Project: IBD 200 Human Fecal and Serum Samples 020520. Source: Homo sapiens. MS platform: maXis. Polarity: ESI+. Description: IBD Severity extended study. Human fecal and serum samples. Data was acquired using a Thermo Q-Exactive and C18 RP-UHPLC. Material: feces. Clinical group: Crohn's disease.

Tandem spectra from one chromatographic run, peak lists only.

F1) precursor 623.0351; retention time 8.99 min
Product m/z|height
540.0059|100
623.0318|91
558.0159|33
477.9875|30
393.9686|18
475.9911|17
455.9886|13
413.9738|11
541.0066|11
415.9713|10
457.9868|6
478.9886|6
351.9611|5
274.9313|5

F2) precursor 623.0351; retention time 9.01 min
Product m/z|height
623.0310|100
540.0054|76
477.9896|27
558.0156|25
455.9885|13
475.9979|13
393.9716|12
331.9518|9
415.9718|7
413.9757|7
541.0078|6
351.9629|5
478.9843|5
457.9836|4

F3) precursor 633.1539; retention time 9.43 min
Product m/z|height
633.1518|100
80.9499|8
355.0791|7
90.9770|5
242.8480|4
357.0642|4

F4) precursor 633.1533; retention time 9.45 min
Product m/z|height
633.1489|100
357.0676|5
355.0676|3
287.0057|3
299.0612|3
358.0673|3
80.9476|2
286.0074|2
224.0655|2
343.0129|1
73.0477|1
361.0182|1
223.0610|1
227.0343|1

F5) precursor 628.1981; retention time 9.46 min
Product m/z|height
355.0705|100
223.0641|31
299.0618|24
356.0711|23
300.0639|17
285.0078|15
73.0468|14
281.0489|13
357.0708|12
359.0267|10
371.0966|10
149.0462|10
225.0491|9
372.0975|8

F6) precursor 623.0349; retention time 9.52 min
Product m/z|height
623.0319|100
540.0056|72
477.9892|25
558.0152|22
475.9954|13
393.9695|11
455.9875|11
415.9707|10
541.0101|8
413.9774|7
331.9550|5
351.9590|5
457.9852|4
559.0246|4

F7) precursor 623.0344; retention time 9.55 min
Product m/z|height
623.0309|100
540.0059|98
477.9888|37
558.0175|32
455.9848|21
393.9705|17
475.9934|16
415.9697|13
413.9762|13
541.0121|7
457.9821|7
351.9592|6
331.9553|6
289.9465|6

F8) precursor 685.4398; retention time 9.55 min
Product m/z|height
685.4379|100
311.1758|5
281.1420|5
351.9832|5

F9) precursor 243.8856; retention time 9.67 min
Product m/z|height
124.0870|100
148.0868|14
74.9375|12
107.0596|9
210.8852|9
76.9338|7
57.9363|7
115.9653|6
165.1125|5

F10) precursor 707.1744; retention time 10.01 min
Product m/z|height
707.1675|100
371.1027|4
356.0677|4
284.8182|4
357.0641|3
607.3876|3
358.0691|3
224.0666|3
117.9580|3
705.4437|3
177.0863|3
209.0774|3
355.0691|3
167.0564|2

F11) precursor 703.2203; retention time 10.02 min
Product m/z|height
355.0685|100
356.0662|55
299.0609|48
359.0238|47
223.0656|43
281.0461|27
300.0599|27
431.0925|23
73.0467|20
357.0702|20
80.9476|17
285.0073|17
91.0600|16
302.0531|14

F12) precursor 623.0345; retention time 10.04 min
Product m/z|height
623.0307|100
540.0062|73
477.9905|26
558.0176|19
393.9702|17
475.9912|16
455.9882|12
415.9742|9
413.9778|8
541.0111|6
331.9550|6
559.0184|5
289.9418|5
457.9828|4

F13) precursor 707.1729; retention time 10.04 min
Product m/z|height
707.1690|100
357.0684|4
355.0671|3
356.0710|3
358.0695|2
223.0692|1
430.0864|1
359.0194|1
224.0640|1
281.0549|1
299.0638|1
285.0148|1
361.0238|1
431.0971|1

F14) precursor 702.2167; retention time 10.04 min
Product m/z|height
355.0694|100
299.0620|59
223.0623|56
356.0696|45
359.0286|32
371.0967|31
285.0079|25
282.0515|24
429.0889|22
341.0150|21
372.1010|19
300.0628|16
360.0277|15
431.0892|15

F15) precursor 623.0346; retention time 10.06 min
Product m/z|height
623.0312|100
540.0064|81
477.9880|32
558.0171|27
393.9696|17
475.9948|17
455.9907|16
413.9769|11
541.0079|10
415.9755|10
331.9548|9
351.9604|7
457.9823|6
289.9414|6

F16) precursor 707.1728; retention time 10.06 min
Product m/z|height
707.1669|100
300.0638|4
373.0958|4
357.0698|3
299.0636|3
356.0708|2
361.0275|2
355.0733|2
283.0554|2
223.0593|2
371.1019|2
80.9497|1
365.2317|1
705.3752|1

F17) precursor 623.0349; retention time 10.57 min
Product m/z|height
623.0306|100
540.0057|81
477.9915|28
558.0156|25
393.9724|18
475.9984|16
455.9846|11
541.0085|8
415.9748|8
413.9814|8
457.9838|7
331.9541|6
351.9636|6
353.9570|5

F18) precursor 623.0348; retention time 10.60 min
Product m/z|height
623.0320|100
540.0062|81
558.0164|31
477.9888|27
393.9718|14
455.9867|13
541.0096|13
475.9957|12
413.9759|8
415.9703|7
331.9534|7
351.9602|6
457.9816|5
353.9532|5

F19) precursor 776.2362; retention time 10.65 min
Product m/z|height
355.0686|100
356.0686|51
371.1007|49
299.0616|46
429.0874|30
357.0668|22
372.1017|19
223.0628|19
359.0332|16
281.0535|16
445.1131|15
285.0092|13
430.0916|13
297.0829|11

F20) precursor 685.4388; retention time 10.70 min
Product m/z|height
685.4354|100
343.1700|8
146.9120|8
137.0590|7
311.1486|7
341.1506|7
415.1924|7
363.1742|6

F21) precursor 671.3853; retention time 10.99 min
Product m/z|height
671.3815|100
669.3475|10
158.9637|6
342.7778|6
197.0742|5
381.1830|5
281.0153|5

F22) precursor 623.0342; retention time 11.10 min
Product m/z|height
623.0301|100
540.0060|86
477.9908|31
558.0161|30
475.9937|19
455.9893|15
393.9697|12
331.9578|11
541.0049|11
413.9784|10
415.9720|8
351.9622|7
289.9440|6
269.9366|5

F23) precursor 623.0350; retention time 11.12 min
Product m/z|height
623.0326|100
540.0043|84
477.9908|31
558.0201|27
455.9872|16
415.9728|16
475.9957|15
393.9683|15
541.0074|10
413.9772|10
125.9907|5
478.9927|5
331.9542|5
329.9586|5

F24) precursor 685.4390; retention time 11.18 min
Product m/z|height
685.4312|100
216.9195|9
158.9666|7
181.0816|7
163.0796|7
683.6036|5
184.8852|5

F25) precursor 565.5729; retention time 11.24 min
Product m/z|height
282.2794|100
90.9769|78
310.3103|72
80.9484|57
158.9638|38
283.2852|36
123.0412|33
223.0927|24
184.8908|22
107.9673|20
311.3147|20
226.9493|19
209.0776|16
563.3757|16

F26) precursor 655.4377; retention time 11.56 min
Product m/z|height
655.4340|100
460.2944|68
461.3005|22
216.9213|19
197.0766|11
90.9769|9
267.1172|9
445.2731|8
226.9536|8
80.9497|7
311.1409|6
200.9520|5
309.1717|5
295.1491|5

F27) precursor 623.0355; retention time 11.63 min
Product m/z|height
540.0040|100
623.0347|85
477.9916|38
558.0203|32
393.9712|21
475.9891|18
455.9889|17
415.9756|16
541.0086|12
413.9753|9
216.9220|9
331.9510|8
351.9611|8
226.9555|7

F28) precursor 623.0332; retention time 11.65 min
Product m/z|height
623.0321|100
540.0074|85
558.0183|30
477.9891|26
475.9946|22
455.9915|12
393.9668|11
216.9214|9
351.9662|9
289.9397|8
331.9542|7
413.9819|6
541.0109|6
80.9484|6

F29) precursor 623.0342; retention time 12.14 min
Product m/z|height
623.0320|100
540.0067|75
558.0178|23
477.9918|19
475.9941|18
455.9865|13
393.9700|11
415.9738|10
226.9522|9
331.9492|8
351.9585|8
413.9767|7
541.0159|7
216.9203|7

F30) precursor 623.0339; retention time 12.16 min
Product m/z|height
623.0330|100
540.0046|83
477.9920|35
393.9715|20
558.0133|17
455.9882|16
475.9922|16
331.9550|15
354.9369|8
415.9753|7
353.9594|7
226.9476|6
541.0032|6
289.9454|6

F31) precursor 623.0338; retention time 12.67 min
Product m/z|height
623.0293|100
540.0065|69
477.9872|28
558.0187|25
455.9836|19
541.0082|17
475.9924|17
90.9773|12
216.9233|10
331.9536|9
415.9677|8
80.9495|7
393.9700|7
125.9930|6

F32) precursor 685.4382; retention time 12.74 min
Product m/z|height
685.4392|100
216.9215|15
226.9554|12
90.9767|6
311.1477|6
550.1483|5

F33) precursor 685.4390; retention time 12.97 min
Product m/z|height
685.4387|100
216.9214|10
226.9538|8
158.9654|4
90.9774|2
479.2398|2
218.9211|2
132.9886|2
107.9681|2
237.1092|2
447.0920|2
206.9014|2
243.9356|2

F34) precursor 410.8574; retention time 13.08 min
Product m/z|height
90.9769|100
80.9484|95
216.9223|26
158.9665|17
82.9459|16
107.9667|16
123.0424|15
409.2215|15
64.9782|11
237.1104|11
221.1132|9
223.0958|9
184.8897|8
193.0831|8

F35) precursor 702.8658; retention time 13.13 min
Product m/z|height
226.9514|100
362.9253|16
158.9623|11
430.9146|9
90.9772|6
294.9323|6

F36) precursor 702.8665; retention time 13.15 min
Product m/z|height
226.9512|100
362.9259|18
430.9148|11
158.9631|9
294.9370|7
90.9759|4

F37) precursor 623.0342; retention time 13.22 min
Product m/z|height
623.0327|100
540.0054|74
477.9876|21
558.0134|15
476.0010|10
413.9719|9
280.8946|9
541.0174|9
393.9678|8
455.9856|7
331.9486|7
415.9735|7
351.9619|5
478.9986|4

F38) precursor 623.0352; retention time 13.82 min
Product m/z|height
623.0319|100
540.0062|71
477.9886|26
558.0162|23
475.9943|17
393.9706|14
455.9858|14
415.9741|9
413.9770|7
541.0063|7
331.9531|6
351.9609|4
457.9832|4

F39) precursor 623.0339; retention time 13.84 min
Product m/z|height
623.0323|100
540.0049|74
477.9902|29
558.0178|25
393.9685|14
475.9919|12
455.9863|11
413.9760|10
415.9715|10
541.0089|9
331.9535|5
351.9578|4
289.9434|4
